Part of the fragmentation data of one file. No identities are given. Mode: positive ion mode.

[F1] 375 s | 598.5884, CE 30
peak 59.0611 / 100

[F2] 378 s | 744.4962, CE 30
peak 60.0814 / 3; peak 86.0969 / 16; peak 120.9662 / 3; peak 124.9999 / 8; peak 184.0732 / 100
peak 744.4901 / 6

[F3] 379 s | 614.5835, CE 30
peak 59.0610 / 100

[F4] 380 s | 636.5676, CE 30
peak 59.0610 / 100

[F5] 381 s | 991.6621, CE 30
peak 116.8978 / 33; peak 139.9053 / 34; peak 153.0292 / 35; peak 182.9757 / 37; peak 248.9960 / 37
peak 251.0451 / 39; peak 258.0103 / 34; peak 262.9789 / 40; peak 282.1663 / 37; peak 292.8184 / 40
peak 343.1735 / 43; peak 403.6985 / 37; peak 573.4621 / 39; peak 873.0044 / 43; peak 991.6534 / 100

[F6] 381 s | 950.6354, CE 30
peak 188.0831 / 3; peak 203.1066 / 15; peak 219.1743 / 2; peak 259.1692 / 100

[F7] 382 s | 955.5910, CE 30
peak 219.1742 / 6; peak 238.8916 / 1; peak 259.1695 / 1; peak 301.1776 / 3; peak 333.3180 / 1
peak 357.2037 / 1; peak 369.2037 / 5; peak 371.2193 / 1; peak 427.2462 / 1; peak 443.2410 / 2
peak 473.2515 / 1; peak 631.3963 / 1; peak 677.4019 / 4; peak 703.4179 / 2; peak 855.9685 / 1
peak 899.5343 / 1; peak 955.5901 / 100

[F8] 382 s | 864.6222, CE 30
peak 60.0814 / 3; peak 86.0970 / 21; peak 124.9999 / 8; peak 184.0733 / 100; peak 806.5696 / 34

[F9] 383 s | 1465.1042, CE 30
peak 124.9999 / 12; peak 184.0733 / 100; peak 185.0767 / 4; peak 732.5534 / 13; peak 733.5566 / 4
peak 1465.1030 / 36

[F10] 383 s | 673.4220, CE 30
peak 59.0611 / 100

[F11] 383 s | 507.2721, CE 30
peak 57.0704 / 1; peak 133.1013 / 1; peak 158.9284 / 1; peak 190.8413 / 1; peak 359.1822 / 1
peak 378.1902 / 1; peak 434.2545 / 1; peak 490.3180 / 1; peak 507.2715 / 100

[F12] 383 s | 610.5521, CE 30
peak 59.0610 / 100

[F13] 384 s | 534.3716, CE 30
peak 57.0706 / 11; peak 207.9557 / 3; peak 207.9651 / 3; peak 265.0623 / 50; peak 321.1029 / 3
peak 321.1248 / 53; peak 377.1468 / 2; peak 377.1873 / 99; peak 433.2498 / 46; peak 489.3127 / 100
peak 489.3445 / 2; peak 534.3711 / 14

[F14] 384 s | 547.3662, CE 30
peak 59.0611 / 100

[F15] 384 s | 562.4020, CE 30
peak 74.0970 / 100; peak 377.1874 / 4; peak 489.3119 / 3; peak 562.4014 / 2

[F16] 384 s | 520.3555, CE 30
peak 57.0706 / 17; peak 69.0704 / 3; peak 81.0704 / 2; peak 95.0859 / 3; peak 109.1016 / 3
peak 111.8694 / 2; peak 167.0253 / 2; peak 265.0624 / 55; peak 266.2846 / 3; peak 282.2790 / 18
peak 321.1246 / 48; peak 377.1876 / 100; peak 377.2159 / 4; peak 433.2502 / 42; peak 460.8923 / 2
peak 489.3129 / 84; peak 502.4971 / 4; peak 520.3544 / 5

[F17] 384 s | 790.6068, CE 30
peak 60.0815 / 3; peak 67.0549 / 4; peak 69.0705 / 3; peak 79.0548 / 3; peak 81.0705 / 3
peak 86.0970 / 15; peak 91.0547 / 4; peak 93.0704 / 3; peak 95.0861 / 3; peak 121.1013 / 2
peak 124.9999 / 8; peak 184.0733 / 100; peak 649.5189 / 29; peak 732.5534 / 30

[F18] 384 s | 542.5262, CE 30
peak 59.0611 / 100

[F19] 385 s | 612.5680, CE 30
peak 59.0611 / 100

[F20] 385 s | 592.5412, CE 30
peak 59.0610 / 100

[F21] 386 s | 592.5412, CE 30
peak 59.0610 / 100

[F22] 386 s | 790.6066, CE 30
peak 59.0610 / 2; peak 60.0815 / 4; peak 67.0549 / 4; peak 69.0705 / 4; peak 79.0548 / 3
peak 81.0705 / 4; peak 83.0861 / 3; peak 86.0970 / 14; peak 91.0547 / 4; peak 93.0705 / 3
peak 95.0860 / 4; peak 125.0000 / 7; peak 184.0733 / 100; peak 649.5188 / 29; peak 732.5535 / 26

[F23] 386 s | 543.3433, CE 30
peak 59.0610 / 100

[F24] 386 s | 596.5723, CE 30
peak 59.0611 / 100

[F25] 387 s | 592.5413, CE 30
peak 59.0610 / 100

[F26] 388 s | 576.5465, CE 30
peak 59.0610 / 100

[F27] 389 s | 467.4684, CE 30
peak 59.0610 / 100; peak 130.1590 / 3; peak 409.4151 / 3

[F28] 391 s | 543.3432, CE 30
peak 59.0611 / 100

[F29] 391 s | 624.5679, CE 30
peak 59.0610 / 100; peak 561.5060 / 3

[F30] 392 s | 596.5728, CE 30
peak 59.0611 / 100
